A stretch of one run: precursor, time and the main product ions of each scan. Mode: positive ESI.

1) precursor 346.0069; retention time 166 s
#ProductMz  relative abundance
84.0559  4
97.0730  19
97.9842  3
98.0789  8
99.0845  10
99.9697  4
102.9526  3
103.0550  4
110.1017  4
110.9782  5
111.0936  16
112.0981  46
112.9974  4
113.1178  4
114.9590  5
121.0075  3
140.0004  3
142.9905  5
145.9847  5
147.9515  4
171.0184  6
258.0342  18
260.0289  4
261.9714  3
287.0067  3
302.0159  100
303.0179  24
346.0099  16

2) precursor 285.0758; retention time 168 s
#ProductMz  relative abundance
104.0484  10
115.0212  9
116.0533  9
117.0562  5
119.0690  4
125.0423  10
129.0293  13
143.0817  11
257.0882  15
259.0888  10
285.0788  100

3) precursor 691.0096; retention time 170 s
#ProductMz  relative abundance
107.9782  10
113.1002  11
213.9251  10
257.0307  14
284.0050  12
332.9336  9
346.0045  44
347.0142  45
348.0628  10
349.0141  10
358.1935  15
372.0075  10
397.1922  11
488.9238  9
501.0143  10
505.9792  9
567.9738  10
585.0174  17
586.0479  11
588.9811  13
601.1688  10
602.0626  11
603.0073  50
635.0264  9
647.0359  100
648.0314  29
649.0155  9
691.0189  21

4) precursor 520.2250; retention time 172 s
#ProductMz  relative abundance
99.0860  45
113.0353  28
133.0745  45
259.0172  7
272.0325  20
293.0943  58
293.8807  20
302.0346  41
304.7208  5
338.8831  11
346.0081  100
346.9954  40
358.2180  32
408.7798  6
409.9341  35
412.3873  8
414.9389  27
423.1952  19
474.1564  13
502.3604  21
520.2249  68

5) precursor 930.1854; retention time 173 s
#ProductMz  relative abundance
160.0524  34
293.0892  79
293.8381  8
294.0903  100
294.3363  6
295.0962  10
297.1544  13
316.1945  12
542.3834  6
542.5669  8
570.0300  12
595.1846  11
635.6313  4
638.1115  6
639.0829  33
639.3021  15
640.1024  25
641.0800  12
642.5057  10
643.0663  14
646.1793  11
716.1914  5
737.6193  6
836.0722  14

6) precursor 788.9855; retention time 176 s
#ProductMz  relative abundance
113.0966  16
282.7953  7
288.9640  14
294.0874  9
303.0192  13
330.0305  9
332.3736  9
345.9985  25
447.9530  13
483.9472  8
487.7122  10
498.0058  18
544.9997  10
575.0680  9
603.0146  8
646.9908  15
648.0336  20
648.8983  11
655.0345  14
668.6771  15
675.4789  16
691.0065  100
692.0096  86
692.2465  13
693.0088  19
694.0348  11
772.1382  12
788.9741  13

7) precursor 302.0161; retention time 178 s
#ProductMz  relative abundance
95.0618  21
102.0868  100
103.0011  7
171.8470  12
273.8994  29
285.7451  9

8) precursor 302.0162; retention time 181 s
#ProductMz  relative abundance
102.0911  100
109.0922  35
112.0907  27
128.1079  15
300.1460  10
300.3619  4

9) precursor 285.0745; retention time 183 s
#ProductMz  relative abundance
116.0547  6
125.0197  8
152.0261  6
168.0125  4
241.2171  4
259.0868  6
285.0757  100

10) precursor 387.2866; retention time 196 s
#ProductMz  relative abundance
97.0594  100
99.0820  16
105.0738  26
109.0586  51
110.0593  28
117.9787  30
253.9581  21
271.1958  42
281.2419  13
281.9639  10
310.8721  19
319.2211  7
342.0296  21
342.2877  26
345.9842  14
347.0296  19
349.1318  12
360.8632  27
385.2323  5

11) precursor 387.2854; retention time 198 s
#ProductMz  relative abundance
97.0592  59
109.0725  20
113.9157  5
132.9543  10
144.0747  15
146.0780  20
254.1999  24
258.0380  15
271.2043  21
289.2123  34
302.6805  5
343.9888  11
347.0106  19
355.0527  18
363.0118  8
385.1170  16
387.2881  100

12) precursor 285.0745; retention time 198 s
#ProductMz  relative abundance
104.0486  95
110.0419  98
118.0699  53
125.0325  58
143.0533  53
179.2325  71
239.9230  36
259.1028  55
269.1704  100

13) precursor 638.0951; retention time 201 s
#ProductMz  relative abundance
114.0553  5
132.0596  12
160.0568  7
161.0759  2
293.0954  100
294.1031  12
295.0856  4
316.7483  2
347.0185  13

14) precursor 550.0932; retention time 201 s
#ProductMz  relative abundance
78.8838  15
112.0991  17
113.1096  25
114.1236  21
115.9709  22
118.0623  41
133.9829  26
144.0206  12
146.0583  61
205.0979  27
258.0384  20
258.1633  8
300.6839  11
302.0141  67
302.7068  6
303.0210  20
338.3414  7
343.0211  17
343.9993  24
345.7495  9
346.0063  100
347.0284  22
351.3096  8
374.0135  19
445.9308  14
471.5355  6
481.8074  13
488.0299  12

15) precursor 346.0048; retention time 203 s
#ProductMz  relative abundance
97.0733  17
98.0783  13
99.9557  5
111.0948  16
112.0997  36
112.9496  11
113.0959  9
115.9986  7
119.9880  9
120.9834  5
131.9713  10
136.9740  6
146.9913  5
154.0112  6
157.9938  6
165.2016  5
168.0310  6
204.0222  7
230.0006  7
243.0115  6
256.0035  8
258.0254  40
259.0376  16
289.0540  6
301.8910  7
302.0240  100
303.0246  23
329.2057  6

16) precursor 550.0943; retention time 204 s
#ProductMz  relative abundance
99.0881  16
112.0941  28
132.0928  16
144.0863  22
145.9892  17
146.0582  41
159.0891  22
188.0649  19
205.0966  19
294.9811  18
302.0232  39
303.0255  18
323.1529  19
324.6872  12
344.0213  28
345.0222  25
346.0141  100
346.2907  12
347.0118  69
348.0225  21
352.0179  12
359.9012  22
379.9316  13
451.4182  14
453.1606  17
480.1671  17
508.9729  16
545.6163  11

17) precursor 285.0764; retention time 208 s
#ProductMz  relative abundance
70.9757  33
122.0574  86
138.0171  100
257.1364  83
258.0952  64

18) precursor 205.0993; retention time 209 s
#ProductMz  relative abundance
89.0363  5
91.0485  16
92.0502  2
102.0440  3
103.0502  8
104.0473  3
105.0637  5
115.0530  100
116.0549  20
117.0553  85
118.0623  49
119.0658  9
127.0534  3
130.0623  14
131.0679  5
132.0826  6
142.0639  8
143.0697  8
144.0752  7
146.0592  37
147.0609  2
188.0629  3

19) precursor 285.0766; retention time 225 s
#ProductMz  relative abundance
105.0244  23
113.0157  43
116.0500  32
118.0640  27
120.0891  11
125.0138  7
143.0683  25
155.0647  32
208.9856  8
243.0258  19
249.8836  33
285.0746  100

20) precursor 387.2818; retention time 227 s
#ProductMz  relative abundance
95.0834  71
97.0581  63
99.0781  81
101.0506  83
105.0871  81
107.0795  71
109.1346  13
117.9744  21
118.0541  100
130.8229  38
142.0178  60
146.0873  44
271.1974  65
289.2107  83
324.0150  33
365.9785  46
385.2596  31

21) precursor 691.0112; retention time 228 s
#ProductMz  relative abundance
112.1218  27
113.0989  16
277.0715  10
289.0114  30
298.9523  11
308.6871  9
329.0962  15
346.0031  69
347.0175  29
348.0473  22
361.8221  19
372.3817  12
378.8170  12
392.4322  11
517.0486  16
558.9385  27
561.0074  15
568.5275  9
592.1301  17
601.0093  12
603.0425  51
603.2959  12
604.0712  23
643.0303  9
645.0165  15
647.0304  100
647.4924  11
648.0326  10

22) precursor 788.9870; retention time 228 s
#ProductMz  relative abundance
69.0399  10
160.0496  17
289.9216  9
293.1046  41
293.8846  10
298.9434  9
299.0611  17
314.3679  8
315.0807  16
346.9922  24
347.0783  23
394.0143  12
400.9943  19
401.9411  20
508.2698  8
543.0871  11
589.0123  18
604.0596  12
647.0189  14
648.0262  23
673.9642  13
691.0033  54
692.0150  100
692.2255  13
693.0195  40
693.2182  16
694.0067  32
695.0329  11

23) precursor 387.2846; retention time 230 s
#ProductMz  relative abundance
97.0572  8
109.0623  6
110.1082  6
117.8754  1
118.0534  4
123.0694  14
136.0276  2
145.0409  3
146.0452  8
149.0186  7
271.2107  9
289.2239  8
293.7224  4
329.9792  7
342.0255  6
345.7419  2
346.0158  11
347.1552  2
350.7204  1
385.2880  2
387.2902  100

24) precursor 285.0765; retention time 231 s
#ProductMz  relative abundance
116.0450  12
119.0667  15
125.0255  17
129.0335  4
129.1030  13
142.0111  10
145.0680  22
152.0155  16
173.0705  19
234.8323  8
241.0447  3
285.0793  100

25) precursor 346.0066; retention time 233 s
#ProductMz  relative abundance
97.0717  22
97.9633  6
99.0897  25
100.0864  9
100.9545  6
102.0603  7
111.0890  41
112.0998  91
113.1043  8
116.0034  7
116.9797  13
119.9694  8
127.9727  14
128.9716  9
133.9937  6
141.0005  4
145.0172  7
160.0303  7
250.0257  6
258.0319  36
259.0327  7
285.0217  9
301.0092  7
301.8708  3
302.0178  100
302.3596  4
303.0233  26
346.0081  20

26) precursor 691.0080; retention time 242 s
#ProductMz  relative abundance
98.0547  38
113.1086  29
132.0696  24
293.0886  29
293.8978  12
303.0046  42
304.9789  16
332.1787  18
345.7982  11
346.0079  95
347.0265  21
358.2668  20
369.0396  19
400.0503  19
427.0093  15
471.1137  25
487.8661  19
516.0275  23
516.9297  24
527.7839  13
586.0043  24
587.0452  18
593.8701  26
603.0283  34
630.0342  17
647.0109  100
648.0530  42
654.0505  11

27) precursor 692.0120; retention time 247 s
#ProductMz  relative abundance
97.0732  23
114.0504  25
295.9850  16
303.0336  17
333.0601  22
339.0675  18
346.0269  37
347.0098  34
352.9548  18
396.0426  21
403.2177  15
427.0044  18
427.1440  15
467.9546  17
472.0619  19
485.8368  22
485.9948  23
530.5344  28
572.9786  14
578.1399  14
596.8641  18
599.0029  18
603.0175  38
647.0173  53
648.0243  56
649.0150  34
676.0307  15
692.0093  100

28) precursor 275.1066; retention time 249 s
#ProductMz  relative abundance
273.7202  5
274.8015  10
274.8861  8
275.1059  100
275.3269  10

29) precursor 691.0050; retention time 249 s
#ProductMz  relative abundance
113.1103  68
119.9695  31
165.0099  43
288.9470  27
293.1113  25
305.0717  39
314.9905  20
345.0397  25
346.0042  43
347.0081  100
389.0750  30
399.4205  18
401.1244  33
449.4041  43
479.0592  24
532.1721  19
542.0364  22
549.8824  18
551.9424  20
575.0908  39
603.0197  41
603.3957  17
604.0903  30
645.0488  52
646.2893  20
647.0046  83
648.0157  46
669.8633  37

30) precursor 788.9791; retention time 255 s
#ProductMz  relative abundance
132.0636  17
302.0327  13
303.0320  16
347.0101  28
348.9989  16
358.0373  15
375.9583  8
395.4366  9
401.0263  12
411.0213  9
436.2793  12
438.9964  11
499.0808  10
551.8702  15
589.0073  8
602.9921  9
635.1154  9
646.3137  7
647.0312  8
648.0400  20
686.8992  11
687.0692  7
691.0253  44
692.0135  100
693.0389  47
695.0042  13
699.7296  10
788.9795  12

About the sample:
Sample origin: Homo sapiens
MS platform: micrOTOF-Q II
Study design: Metabolomics and lipidomics of cells infected with SARS-CoV-2 to find biomarkers of the inflammatory condition.
Method: HPLC-MS, micrOTOF-Q II
Study: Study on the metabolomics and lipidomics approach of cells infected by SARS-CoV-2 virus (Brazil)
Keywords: mass spectrometry, metabolomics, lipidomics, SARS-CoV-2
Accession: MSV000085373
